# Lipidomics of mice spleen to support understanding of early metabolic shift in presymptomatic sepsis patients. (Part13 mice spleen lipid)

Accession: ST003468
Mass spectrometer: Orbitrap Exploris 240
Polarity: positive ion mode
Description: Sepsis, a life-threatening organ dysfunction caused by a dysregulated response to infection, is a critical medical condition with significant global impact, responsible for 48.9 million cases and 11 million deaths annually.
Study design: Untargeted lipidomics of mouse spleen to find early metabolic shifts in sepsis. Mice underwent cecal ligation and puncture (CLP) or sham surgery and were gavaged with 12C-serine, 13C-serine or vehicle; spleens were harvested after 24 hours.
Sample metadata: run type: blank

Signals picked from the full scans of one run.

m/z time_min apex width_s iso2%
1233.382 14.39 1.7e5 3 -
1282.372 14.40 3.0e5 4 -
1280.373 14.40 2.6e5 4 -
569.433 14.40 2.5e5 7 -
1478.241 14.41 1.5e6 29 -
1178.210 14.41 8.8e5 4 -
1476.241 14.41 8.3e5 25 -
1233.274 14.41 8.1e5 4 60
1177.211 14.41 7.1e5 5 -
1232.274 14.41 5.8e5 4 -
1308.399 14.41 4.7e5 6 59
1368.271 14.41 4.5e5 10 -
1306.400 14.41 3.9e5 7 -
948.308 14.41 3.2e5 3 86
966.317 14.41 2.6e5 5 73
1181.209 14.41 1.7e5 3 -
1348.154 14.41 1.6e5 5 -
1307.290 14.41 1.6e5 4 -
1356.335 14.42 4.3e5 3 -
919.687 14.42 1.7e5 4 -
1333.224 14.43 6.4e5 16 -
372.102 14.43 2.6e5 20 -
1262.356 14.44 2.1e6 4 -
1477.243 14.44 1.2e6 26 -
1480.242 14.44 8.5e5 26 -
288.922 14.44 8.1e5 100 -
1416.402 14.44 6.5e5 5 -
1249.336 14.44 4.7e5 6 -
344.228 14.44 2.7e5 24 -
572.437 14.44 2.7e5 26 -
1253.229 14.44 2.2e5 12 -
704.213 14.44 2.1e5 33 -
686.440 14.44 1.8e5 7 -
359.028 14.45 1.3e6 3 -
1334.346 14.45 1.2e6 4 81
1113.338 14.45 8.7e5 3 -
1439.464 14.45 8.4e5 4 73
1333.349 14.45 7.8e5 3 -
268.979 14.45 6.7e5 3 -
570.458 14.45 5.1e5 7 -
656.583 14.45 5.0e5 8 -
1307.401 14.45 4.9e5 6 -
1482.241 14.45 4.3e5 14 -
758.223 14.45 4.1e5 10 -
1438.459 14.45 4.0e5 3 -
342.720 14.45 3.7e5 3 -
1386.391 14.45 3.0e5 3 -
342.339 14.45 2.7e5 3 -
610.185 14.45 2.7e5 7 -
382.316 14.45 2.6e5 6 -
584.473 14.45 2.5e5 25 -
792.605 14.45 2.4e5 7 -
1419.383 14.45 2.3e5 5 -
1087.308 14.45 2.0e5 6 -
1368.164 14.46 2.2e6 3 -
1368.604 14.46 1.9e6 3 -
1409.408 14.46 1.9e6 4 -
1395.399 14.46 1.3e6 4 -
1369.667 14.46 1.2e6 3 -
1369.103 14.46 1.0e6 3 -
1126.391 14.46 8.5e5 4 107
818.264 14.46 7.7e5 3 -
355.070 14.46 7.5e5 4 -
1353.360 14.46 7.1e5 4 -
1112.340 14.46 6.8e5 4 -
285.010 14.46 6.2e5 4 -
1421.390 14.46 5.0e5 3 -
225.043 14.46 4.9e5 5 -
429.089 14.46 4.4e5 3 -
342.603 14.46 4.1e5 3 -
342.471 14.46 4.1e5 3 -
342.353 14.46 4.0e5 3 -
342.103 14.46 3.9e5 3 -
342.852 14.46 3.5e5 3 -
227.449 14.46 3.0e5 5 -
614.485 14.46 3.0e5 5 -
342.589 14.46 3.0e5 3 -
432.280 14.46 2.9e5 55 -
343.089 14.46 2.8e5 3 -
629.196 14.46 2.8e5 31 -
239.149 14.46 2.7e5 18 -
281.051 14.46 2.7e5 4 -
1311.202 14.46 2.6e5 6 -
356.910 14.46 2.4e5 8 -
732.546 14.46 2.3e5 7 -
426.342 14.46 2.0e5 19 -
936.567 14.46 1.9e5 13 -
327.201 14.46 1.6e5 37 -
299.062 14.47 1.1e6 4 -
1388.288 14.47 9.7e5 10 -
1101.213 14.47 7.3e5 7 -
203.086 14.47 7.3e5 5 -
565.567 14.47 6.3e5 18 -
951.286 14.47 5.3e5 3 -
1100.360 14.47 5.1e5 3 -
1384.391 14.47 4.8e5 4 -
666.687 14.47 4.0e5 18 -
681.485 14.47 3.2e5 18 -
1382.393 14.47 3.1e5 4 -
278.893 14.47 2.5e5 27 -
